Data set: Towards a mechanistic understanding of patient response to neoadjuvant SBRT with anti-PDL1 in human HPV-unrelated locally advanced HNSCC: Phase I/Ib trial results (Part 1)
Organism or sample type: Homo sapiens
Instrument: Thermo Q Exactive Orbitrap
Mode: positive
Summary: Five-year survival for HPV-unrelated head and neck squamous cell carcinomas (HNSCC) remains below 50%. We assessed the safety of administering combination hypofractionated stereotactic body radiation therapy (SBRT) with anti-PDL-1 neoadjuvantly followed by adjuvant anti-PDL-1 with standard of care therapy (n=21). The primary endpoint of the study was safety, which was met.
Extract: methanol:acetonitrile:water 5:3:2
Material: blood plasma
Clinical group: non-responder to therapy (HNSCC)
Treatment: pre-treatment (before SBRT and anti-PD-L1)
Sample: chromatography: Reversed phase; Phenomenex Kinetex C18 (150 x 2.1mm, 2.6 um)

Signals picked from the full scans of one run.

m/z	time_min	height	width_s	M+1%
180.066	2.00	2.7e4	2	-
796.620	2.00	2.6e4	6	-
89.507	2.00	2.1e4	6	-
743.540	2.00	1.9e4	2	-
145.061	2.00	1.8e4	1	-
85.068	2.01	1.0e5	3	-
83.085	2.01	2.7e4	1	-
247.096	2.01	2.5e4	9	-
136.022	2.01	2.4e4	5	-
229.086	2.01	2.3e4	3	-
225.185	2.01	2.3e4	6	-
422.100	2.01	5.1e4	2	-
230.248	2.02	1.8e5	2	17
526.293	2.02	1.7e5	4	-
163.075	2.02	5.6e4	2	-
298.274	2.02	3.2e4	1	-
190.050	2.02	2.8e4	3	-
127.050	2.02	2.4e4	4	-
239.127	2.02	2.2e4	3	-
255.251	2.02	1.8e4	3	-
185.096	2.04	2.3e5	3	14
358.295	2.04	3.6e4	3	-
229.180	2.04	2.5e4	3	-
175.148	2.04	1.8e4	3	-
250.178	2.04	1.7e4	3	-
255.159	2.04	1.6e4	4	-
231.101	2.04	3.1e5	3	17
82.638	2.04	8.4e4	3	-
83.486	2.04	8.2e4	2	-
330.246	2.04	6.5e4	3	-
191.164	2.04	3.6e4	3	-
394.295	2.04	3.5e4	4	-
90.977	2.04	3.4e4	4	-
182.117	2.04	1.9e4	3	-
157.122	2.04	1.5e4	4	-
115.087	2.04	9.9e3	3	-
85.068	2.05	5.5e4	1	-
224.067	2.05	4.0e4	2	-
273.253	2.05	3.6e4	2	-
86.061	2.05	3.0e4	3	-
207.032	2.05	2.6e4	3	-
744.588	2.05	1.4e4	7	-
269.258	2.05	1.8e5	3	21
482.324	2.05	1.4e5	3	18
224.063	2.05	1.3e5	2	-
268.263	2.05	9.6e4	4	-
225.060	2.05	8.3e4	3	-
264.090	2.05	8.1e4	3	-
109.065	2.05	7.6e4	2	-
177.164	2.05	7.4e4	1	-
527.296	2.05	5.1e4	4	-
195.174	2.05	4.8e4	2	-
180.102	2.05	3.6e4	1	-
193.159	2.05	3.6e4	4	-
338.341	2.05	3.4e4	5	-
414.300	2.05	3.3e4	2	-
790.620	2.05	2.9e4	4	-
800.614	2.05	2.5e4	7	-
271.242	2.05	2.1e4	1	-
740.522	2.05	2.1e4	5	-
793.592	2.05	2.1e4	4	-
586.358	2.05	2.0e4	2	-
777.609	2.05	1.9e4	4	-
181.026	2.05	1.9e4	3	-
213.185	2.05	1.9e4	3	-
153.066	2.05	1.8e4	3	-
215.164	2.05	1.6e4	4	-
344.289	2.05	1.6e4	4	-
151.075	2.05	1.6e4	4	-
280.162	2.05	1.5e4	4	-
341.251	2.05	1.5e4	5	-
526.264	2.06	1.1e5	3	30
463.232	2.06	1.0e5	3	25
595.348	2.06	9.1e4	2	-
192.138	2.06	5.4e4	2	-
302.305	2.06	3.9e4	2	-
450.321	2.06	3.6e4	3	48
593.333	2.06	3.1e4	3	-
766.537	2.06	1.7e4	5	-
129.139	2.06	1.4e4	6	-
778.536	2.06	1.2e4	4	-
251.128	2.07	7.5e4	3	-
258.279	2.07	1.6e4	2	-
207.174	2.07	1.5e4	5	-
368.425	2.07	1.5e4	6	-
118.032	2.07	1.4e4	4	-
83.040	2.07	6.1e4	3	-
731.540	2.07	2.2e4	4	-
225.148	2.07	1.3e4	2	-
103.956	2.07	1.0e4	5	-
396.310	2.08	7.0e4	2	19
82.639	2.08	5.8e4	3	-
329.316	2.08	5.1e4	2	-
156.042	2.08	3.1e4	5	-
270.315	2.08	2.6e4	2	-
530.324	2.08	1.9e4	4	-
267.195	2.08	1.5e4	2	-
380.255	2.08	1.2e4	4	-
797.528	2.08	1.2e4	4	-
194.154	2.08	1.1e4	5	-
294.227	2.08	1.0e4	2	-
120.081	2.08	9.7e3	5	-
134.096	2.08	9.5e3	5	-
502.292	2.08	8.9e4	5	-
327.008	2.08	7.9e4	2	-
329.005	2.08	7.1e4	2	-
225.196	2.08	6.4e4	5	-
83.082	2.08	4.3e4	3	-
311.185	2.08	3.9e4	2	-
283.238	2.08	3.8e4	4	-
830.565	2.08	1.4e4	3	-
311.221	2.08	1.0e4	3	-
393.285	2.09	4.7e4	3	-
421.317	2.09	3.3e4	3	-
387.193	2.10	4.0e4	2	-
305.222	2.10	3.4e4	3	-
376.259	2.10	2.8e4	3	-
460.269	2.11	3.1e5	3	29
300.289	2.11	8.5e4	2	20
282.279	2.11	5.3e4	4	-
177.054	2.11	3.3e4	3	-
190.050	2.11	1.2e4	4	-
233.078	2.11	1.1e4	5	-
707.540	2.11	7.4e3	3	-
432.238	2.12	2.7e5	3	28
119.086	2.12	5.9e4	5	-
453.167	2.12	4.1e4	3	-
295.190	2.12	3.7e4	2	-
281.138	2.12	3.4e4	6	-
176.107	2.12	2.5e4	3	-
488.300	2.12	1.5e4	2	-
117.070	2.12	1.5e4	2	-
747.605	2.12	8.6e3	3	-
286.143	2.12	1.6e5	2	18
172.169	2.12	3.2e4	3	-
521.238	2.12	2.8e4	4	31
422.326	2.12	2.2e4	3	30
345.206	2.12	1.4e4	1	-
332.261	2.12	1.2e4	2	-
751.546	2.12	7.8e3	7	-
538.264	2.12	6.2e3	3	-
144.138	2.12	5.5e3	6	-
147.056	2.12	4.6e3	2	-
372.310	2.13	1.3e5	2	22
72.045	2.13	4.2e4	3	-
295.117	2.13	5.7e3	3	-
304.300	2.14	8.5e4	3	25
299.149	2.14	1.1e4	5	-
137.132	2.15	9.2e3	4	-
282.142	2.15	5.1e3	4	-
212.201	2.15	9.2e4	3	16
437.193	2.15	6.1e4	6	25
302.305	2.16	1.5e4	3	-
258.279	2.16	1.1e4	2	-
398.326	2.17	1.5e5	3	28
183.081	2.17	9.7e3	2	-
358.277	2.17	7.7e3	3	-
74.061	2.18	1.0e5	3	-
256.300	2.18	1.4e5	3	17
448.342	2.18	2.3e4	3	-
302.232	2.18	1.8e4	3	-
312.159	2.18	1.0e4	2	-
296.295	2.18	8.0e3	9	-
170.096	2.18	7.1e3	6	-
831.569	2.18	6.4e3	4	-
285.206	2.19	1.1e4	3	-
149.060	2.19	8.1e3	3	-
279.206	2.20	1.5e4	2	-
274.012	2.20	7.1e3	5	-
424.342	2.21	1.9e5	4	31
159.084	2.21	5.8e3	3	-
298.347	2.21	1.0e4	3	-
80.038	2.21	5.1e3	3	-
195.101	2.22	1.6e4	4	-
129.139	2.23	1.1e4	3	-
84.045	2.24	1.4e5	3	-
281.165	2.24	4.5e4	3	17
101.108	2.24	6.8e3	5	-
103.087	2.24	6.4e3	3	-
616.176	2.24	8.1e3	5	-
186.185	2.24	7.4e3	6	-
147.056	2.24	7.1e3	6	-
153.139	2.24	6.9e3	2	-
96.922	2.25	8.8e3	5	-
136.022	2.25	7.3e3	9	-
450.358	2.26	1.4e4	2	-
112.896	2.26	1.3e4	8	-
82.639	2.27	1.6e4	3	-
128.045	2.27	9.7e3	5	-
139.158	2.27	9.4e3	3	-
232.119	2.27	8.3e3	4	-
153.127	2.27	8.1e3	3	-
267.172	2.28	6.5e4	2	-
98.985	2.28	1.3e4	2	-
829.553	2.28	6.8e3	9	-
83.040	2.29	2.0e4	9	-
136.076	2.29	1.7e4	3	-
181.026	2.29	1.3e4	22	-
235.169	2.29	1.2e4	2	-
114.063	2.29	5.8e3	6	-
